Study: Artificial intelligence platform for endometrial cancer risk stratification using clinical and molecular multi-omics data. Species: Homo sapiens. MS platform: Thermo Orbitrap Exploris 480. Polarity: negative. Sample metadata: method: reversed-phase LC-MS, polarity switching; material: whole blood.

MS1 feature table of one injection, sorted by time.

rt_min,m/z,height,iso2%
1.70,262.049,9.9e5,-
1.70,538.072,9.5e5,-
1.70,387.097,9.1e5,67
1.70,328.078,8.1e5,-
1.70,284.021,7.7e5,-
1.70,531.056,7.6e5,-
1.70,538.193,7.5e5,-
1.70,131.035,7.2e5,-
1.70,532.176,6.6e5,-
1.70,165.069,6.2e5,-
1.71,233.078,2.6e6,-
1.71,493.144,1.1e6,-
1.71,301.009,7.3e5,-
1.71,509.121,7.3e5,-
1.71,155.066,6.0e5,-
1.72,93.009,3.3e6,-
1.72,352.014,5.5e5,-
1.73,148.953,2.3e6,-
1.73,117.056,1.9e6,-
1.73,366.984,1.6e6,-
1.73,344.017,9.9e5,-
1.74,216.071,5.5e5,-
1.77,116.072,1.2e6,-
1.80,96.970,4.8e6,-
1.81,78.959,3.1e6,-
1.83,96.970,5.2e6,-
1.84,203.023,3.7e6,-
1.84,283.029,2.8e6,-
1.84,247.014,1.2e6,-
1.84,116.025,6.1e5,-
1.84,236.053,5.7e5,-
1.86,343.037,1.1e6,-
1.86,411.019,5.8e5,-
1.87,112.986,1.8e6,-
1.88,115.040,1.6e6,-
1.91,343.985,2.3e6,-
1.91,194.956,7.4e5,-
1.91,88.040,6.8e5,-
1.91,344.038,6.3e5,-
1.91,201.021,5.9e5,-
